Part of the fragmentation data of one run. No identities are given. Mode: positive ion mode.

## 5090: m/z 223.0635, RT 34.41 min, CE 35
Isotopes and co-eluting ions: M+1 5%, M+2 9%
#Ion m/z|abundance
183.0103|3
207.1188|100
208.1299|18
209.0231|8

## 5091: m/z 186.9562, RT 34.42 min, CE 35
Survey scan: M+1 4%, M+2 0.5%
#Ion m/z|abundance
97.0147|17
115.0441|30
124.9863|25
129.0510|9
142.9825|20
145.9680|100
163.9830|7

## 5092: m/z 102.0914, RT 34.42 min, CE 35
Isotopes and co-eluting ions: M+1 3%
#Ion m/z|abundance
60.2306|67
74.2432|12
81.7281|100
84.1837|2
85.2574|2
90.4093|31

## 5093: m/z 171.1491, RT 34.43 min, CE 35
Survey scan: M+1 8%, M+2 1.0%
#Ion m/z|abundance
71.0129|3
84.9629|4
100.1076|2
100.9765|10
113.0782|10
125.1131|12
127.1554|7
128.9343|13
130.0831|54
135.1566|15
139.1766|6
140.9865|3
143.1577|15
146.9961|3
148.1501|3
150.1245|41
153.1842|100
162.1814|18

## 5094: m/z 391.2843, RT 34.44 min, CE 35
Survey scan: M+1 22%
#Ion m/z|abundance
136.1140|2
137.1463|4
149.1223|100
167.0073|27
195.0820|3
260.2927|6
261.1939|2
279.2013|22
299.1198|2
341.1700|19
342.3466|18
359.1430|5
360.2390|2
373.3170|9
381.9808|2

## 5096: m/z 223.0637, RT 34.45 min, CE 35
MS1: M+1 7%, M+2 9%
#Ion m/z|abundance
183.0826|3
207.0743|100
208.0561|19
209.0558|9
213.2661|3

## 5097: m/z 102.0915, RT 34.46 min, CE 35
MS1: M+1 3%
#Ion m/z|abundance
60.1752|70
74.2218|16
81.7137|100
84.2689|3
85.1132|3
90.4274|32

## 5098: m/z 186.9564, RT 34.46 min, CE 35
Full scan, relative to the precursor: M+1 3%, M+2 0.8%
#Ion m/z|abundance
97.0345|17
115.0054|28
124.9678|23
129.0733|8
142.9588|23
145.9549|100
163.9833|8

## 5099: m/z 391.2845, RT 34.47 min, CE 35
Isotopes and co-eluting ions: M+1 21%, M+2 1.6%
#Ion m/z|abundance
149.0557|100
167.0778|23
260.1500|9
279.0179|31
341.3019|18
342.2975|21
354.9892|2
355.8809|5
373.3528|5

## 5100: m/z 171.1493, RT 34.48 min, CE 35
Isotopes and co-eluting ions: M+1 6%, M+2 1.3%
#Ion m/z|abundance
92.1291|8
97.1183|7
99.0824|10
114.0414|4
122.9078|2
129.0155|9
130.0453|51
135.0262|9
143.1820|15
148.0173|2
150.1924|30
153.1453|100
155.1645|3
156.1539|10
162.1415|5

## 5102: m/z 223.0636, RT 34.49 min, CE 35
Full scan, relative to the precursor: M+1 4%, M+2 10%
#Ion m/z|abundance
183.0821|2
207.1095|100
208.1419|18
209.0484|8

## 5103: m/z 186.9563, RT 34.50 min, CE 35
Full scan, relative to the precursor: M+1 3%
#Ion m/z|abundance
97.0181|17
115.0755|26
125.0580|24
129.0678|9
142.1796|2
143.0309|24
145.9762|100
163.9312|9

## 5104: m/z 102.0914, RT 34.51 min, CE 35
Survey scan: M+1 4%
#Ion m/z|abundance
60.1884|87
74.2252|17
81.6281|100
85.2684|4
90.5045|44

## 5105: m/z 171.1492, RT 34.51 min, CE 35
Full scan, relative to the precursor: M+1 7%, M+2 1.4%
#Ion m/z|abundance
101.1000|11
107.1391|5
112.8758|4
127.1223|4
129.0665|8
130.0419|77
135.1148|10
136.8768|4
138.9194|6
150.1955|39
151.0238|11
151.8252|2
153.1750|100
162.0414|10

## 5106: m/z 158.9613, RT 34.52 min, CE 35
#Ion m/z|abundance
97.0398|100
100.9739|3
114.9775|21
117.1516|5
118.0778|9
128.9753|9

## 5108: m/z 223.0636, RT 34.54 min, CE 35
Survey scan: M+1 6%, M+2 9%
#Ion m/z|abundance
183.0083|3
207.0548|100
208.1304|21
209.0770|8

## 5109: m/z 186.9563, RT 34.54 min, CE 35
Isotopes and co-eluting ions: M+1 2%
#Ion m/z|abundance
97.0313|17
115.0344|28
125.0055|25
128.9641|10
142.1556|2
143.0259|23
145.9618|100
163.9029|7

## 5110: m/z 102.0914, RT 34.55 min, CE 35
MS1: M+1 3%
#Ion m/z|abundance
60.1619|76
74.1866|17
81.6891|100
85.1327|2
90.3761|34

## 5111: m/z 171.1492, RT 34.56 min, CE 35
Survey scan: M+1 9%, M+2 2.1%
#Ion m/z|abundance
71.0353|3
89.9539|5
96.9175|2
101.0742|7
111.0945|27
112.9599|10
114.9502|14
126.1232|4
129.1094|5
130.0859|100
141.8780|10
142.9701|33
144.0735|8
147.8845|6
150.1406|49
154.1247|9

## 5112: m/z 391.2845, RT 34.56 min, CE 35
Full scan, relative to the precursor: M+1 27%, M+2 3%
#Ion m/z|abundance
149.1151|100
166.9789|17
279.1187|20
341.1864|17
342.2964|12
349.9827|2
356.1621|6
359.1068|4
360.2348|3
373.2646|8
374.0747|2

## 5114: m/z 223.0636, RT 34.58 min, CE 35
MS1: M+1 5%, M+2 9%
#Ion m/z|abundance
182.9688|3
207.0936|100
208.0725|20
209.0312|9

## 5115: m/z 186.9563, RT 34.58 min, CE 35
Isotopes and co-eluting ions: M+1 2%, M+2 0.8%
#Ion m/z|abundance
97.0308|16
115.0991|29
124.9869|25
129.0271|9
142.9227|23
145.9900|100
163.9360|9

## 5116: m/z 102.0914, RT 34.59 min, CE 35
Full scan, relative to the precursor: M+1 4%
#Ion m/z|abundance
60.1857|64
74.2299|13
81.6226|100
85.2768|3
90.4772|28

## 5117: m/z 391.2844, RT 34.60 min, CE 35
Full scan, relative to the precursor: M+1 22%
#Ion m/z|abundance
137.1477|4
149.1343|100
167.0918|18
259.9565|7
260.7720|6
278.9789|28
341.3445|17
342.3535|10
356.2383|7
360.2694|3
372.7922|8
373.4126|4

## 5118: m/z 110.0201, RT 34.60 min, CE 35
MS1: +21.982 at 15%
#Ion m/z|abundance
89.6455|100
98.4651|21

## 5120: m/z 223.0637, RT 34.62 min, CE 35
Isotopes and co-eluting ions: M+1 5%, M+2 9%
#Ion m/z|abundance
182.9645|3
207.0734|100
208.0739|19
209.0185|10

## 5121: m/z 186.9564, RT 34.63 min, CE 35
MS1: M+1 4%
#Ion m/z|abundance
97.0868|16
114.9719|28
125.0053|25
129.0181|8
143.0918|21
145.9733|100
163.9692|9

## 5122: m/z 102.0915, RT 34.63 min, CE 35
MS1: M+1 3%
#Ion m/z|abundance
60.1831|71
74.1474|15
81.7013|100
85.1709|3
89.9266|6
90.5954|23

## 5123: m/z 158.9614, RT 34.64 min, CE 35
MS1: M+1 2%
#Ion m/z|abundance
97.0344|100
101.1173|3
115.0166|17
117.0665|4
118.0628|8
129.0307|8

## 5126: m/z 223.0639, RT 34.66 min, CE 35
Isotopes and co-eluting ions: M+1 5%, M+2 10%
#Ion m/z|abundance
183.0764|3
205.1131|2
207.1061|100
208.0772|18
209.0443|9

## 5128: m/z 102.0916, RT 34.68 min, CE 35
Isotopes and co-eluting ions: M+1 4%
#Ion m/z|abundance
60.2568|100
74.1534|24
81.6728|93
85.1370|2
90.4355|38

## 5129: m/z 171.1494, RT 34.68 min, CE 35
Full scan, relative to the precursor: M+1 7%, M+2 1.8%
#Ion m/z|abundance
85.1097|5
100.0674|2
111.1156|26
113.1257|16
125.1257|17
127.0908|7
129.1700|17
130.0826|31
135.1599|19
143.1005|40
150.1248|20
153.0851|100
155.1973|3
158.8811|8

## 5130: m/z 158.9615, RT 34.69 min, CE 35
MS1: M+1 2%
#Ion m/z|abundance
97.0354|100
100.9507|3
114.9331|19
118.0315|6
129.0229|8

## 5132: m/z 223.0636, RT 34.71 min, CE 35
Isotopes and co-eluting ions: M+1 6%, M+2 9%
#Ion m/z|abundance
183.0296|2
205.0812|5
207.0795|100
208.0815|20
209.0476|9
213.0000|3

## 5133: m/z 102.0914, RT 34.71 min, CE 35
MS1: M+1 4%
#Ion m/z|abundance
60.1609|91
74.2152|13
81.6668|100
85.2502|5
89.9720|7
90.5726|28

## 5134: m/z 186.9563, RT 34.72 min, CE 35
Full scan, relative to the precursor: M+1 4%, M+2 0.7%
#Ion m/z|abundance
97.0500|18
115.0292|33
125.0109|25
129.0322|10
143.0427|21
145.9238|100
163.9263|10

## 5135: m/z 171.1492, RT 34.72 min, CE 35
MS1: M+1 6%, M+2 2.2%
#Ion m/z|abundance
77.0169|3
99.1164|3
113.0253|21
114.0974|3
125.1392|14
130.1463|59
150.1459|17
153.1180|100
154.0455|6
156.0965|25
158.9554|10
161.8579|12

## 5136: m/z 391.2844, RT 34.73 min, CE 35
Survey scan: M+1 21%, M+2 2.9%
#Ion m/z|abundance
149.1091|100
167.0731|25
259.7841|3
278.9297|23
326.9689|3
331.2907|3
341.3199|12
342.2211|19
356.3028|3
358.7710|4
359.9346|4
373.2590|7
374.1349|3

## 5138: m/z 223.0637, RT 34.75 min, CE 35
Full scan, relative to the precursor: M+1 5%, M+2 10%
#Ion m/z|abundance
182.9947|3
205.1253|5
207.0966|100
208.0958|16
209.0299|8

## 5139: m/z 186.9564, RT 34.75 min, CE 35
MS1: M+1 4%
#Ion m/z|abundance
97.0533|15
115.0107|27
125.0344|25
128.9777|7
143.0274|23
145.9387|100
163.9107|8

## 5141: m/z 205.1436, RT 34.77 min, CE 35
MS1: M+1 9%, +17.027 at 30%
#Ion m/z|abundance
87.1221|100
133.0026|3
135.1288|3
145.1282|3
149.1893|3
158.9323|16
161.0544|3
163.0845|12
177.0757|25
179.0035|3
187.0943|5

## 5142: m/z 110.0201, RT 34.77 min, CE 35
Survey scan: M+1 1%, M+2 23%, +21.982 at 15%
#Ion m/z|abundance
89.7189|100
98.4602|19

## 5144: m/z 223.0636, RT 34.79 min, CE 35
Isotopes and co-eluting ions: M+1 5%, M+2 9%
#Ion m/z|abundance
183.0817|3
205.1276|7
207.0528|100
208.1018|18
209.0241|9

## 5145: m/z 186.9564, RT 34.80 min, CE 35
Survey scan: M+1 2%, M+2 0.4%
#Ion m/z|abundance
97.0431|18
115.0213|30
125.0309|24
129.0946|9
135.9381|2
142.9284|26
145.9130|100
163.9724|7

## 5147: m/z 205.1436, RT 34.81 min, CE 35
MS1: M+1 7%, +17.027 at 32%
#Ion m/z|abundance
109.1078|4
115.1435|2
133.0608|16
135.1666|16
145.1657|10
149.0511|21
151.1230|4
159.0538|70
161.1972|17
164.0967|8
169.1971|3
177.1483|100
179.1237|10
187.1464|20
189.8415|3

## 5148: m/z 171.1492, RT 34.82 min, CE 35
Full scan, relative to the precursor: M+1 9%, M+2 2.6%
#Ion m/z|abundance
85.9475|3
96.8940|3
125.1506|19
130.1376|52
135.1356|18
141.1571|15
142.1817|2
149.9839|49
153.0514|100
156.0695|5

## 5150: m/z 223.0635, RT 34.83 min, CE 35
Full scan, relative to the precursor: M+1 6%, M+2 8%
#Ion m/z|abundance
205.0353|6
207.1183|100
208.1475|15
209.0433|6

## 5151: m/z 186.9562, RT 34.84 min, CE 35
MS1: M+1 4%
#Ion m/z|abundance
97.0785|17
114.9890|29
125.0700|26
128.9726|8
142.8962|21
145.9185|100
163.8891|7

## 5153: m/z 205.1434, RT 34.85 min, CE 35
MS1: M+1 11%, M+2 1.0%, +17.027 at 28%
#Ion m/z|abundance
87.0968|100
133.1199|3
135.0927|5
145.0944|2
149.0367|6
159.1094|14
161.1967|2
163.0087|13
177.0266|26
179.1249|2
184.1654|2
187.0962|5

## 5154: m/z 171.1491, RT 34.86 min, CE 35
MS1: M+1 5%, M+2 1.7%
#Ion m/z|abundance
83.0400|10
89.9384|2
99.1291|10
116.9603|4
127.0438|2
129.1521|26
130.0909|57
141.1557|5
142.1246|4
153.1264|100
156.0150|17

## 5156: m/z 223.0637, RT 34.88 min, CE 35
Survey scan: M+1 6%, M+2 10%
#Ion m/z|abundance
183.1313|3
205.0303|7
207.0917|100
208.1615|19
209.0766|8
213.2637|3

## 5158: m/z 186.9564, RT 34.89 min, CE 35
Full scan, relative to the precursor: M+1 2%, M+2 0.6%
#Ion m/z|abundance
88.1097|2
97.0615|15
114.9708|30
125.0190|21
129.0362|8
142.9050|22
145.9474|100
163.9537|7

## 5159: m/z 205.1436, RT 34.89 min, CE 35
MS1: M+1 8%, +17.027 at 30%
#Ion m/z|abundance
115.1102|3
121.1569|3
133.0920|7
135.0267|20
145.1081|11
147.1908|4
149.1025|14
151.1872|3
159.1107|56
160.9814|5
163.0566|47
164.0101|10
177.1365|100
179.1769|14
187.1151|17
188.0959|2
190.0712|3
194.8240|5

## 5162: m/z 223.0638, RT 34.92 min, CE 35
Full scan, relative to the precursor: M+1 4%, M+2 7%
#Ion m/z|abundance
183.0150|2
205.1114|4
207.0747|100
208.0620|20
209.0946|10

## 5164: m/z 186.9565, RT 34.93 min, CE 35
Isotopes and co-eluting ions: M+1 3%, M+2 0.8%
#Ion m/z|abundance
97.0060|17
115.0237|31
125.0071|24
129.0595|11
143.0570|23
145.9394|100
163.9418|7

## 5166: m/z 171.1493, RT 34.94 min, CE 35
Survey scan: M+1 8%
#Ion m/z|abundance
113.0816|8
121.1311|3
126.1140|4
129.1736|10
130.1742|41
140.9802|6
142.8623|16
147.1806|5
150.0423|3
153.1416|100
154.1027|6
155.2002|6
156.0601|3

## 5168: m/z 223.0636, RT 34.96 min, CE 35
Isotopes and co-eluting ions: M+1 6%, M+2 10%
#Ion m/z|abundance
183.1152|2
205.1257|3
207.0593|100
208.0845|18
209.0526|9

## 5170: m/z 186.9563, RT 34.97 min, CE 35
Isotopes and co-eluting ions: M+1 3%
#Ion m/z|abundance
97.0726|17
115.0106|28
125.0070|26
128.9785|11
142.8874|24
145.9600|100
163.9901|8

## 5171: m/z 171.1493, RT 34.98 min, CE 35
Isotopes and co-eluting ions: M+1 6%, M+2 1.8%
#Ion m/z|abundance
90.0088|3
95.0819|2
111.0758|29
113.0782|8
127.0408|24
129.1174|11
129.9532|61
135.9155|4
141.1466|15
143.0065|31
150.1247|40
153.1333|100

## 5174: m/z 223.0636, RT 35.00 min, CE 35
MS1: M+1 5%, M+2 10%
#Ion m/z|abundance
183.0248|2
205.1928|2
207.0813|100
208.0906|18
209.0883|8

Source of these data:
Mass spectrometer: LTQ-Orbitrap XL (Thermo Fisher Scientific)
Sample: blank or medium control
Study: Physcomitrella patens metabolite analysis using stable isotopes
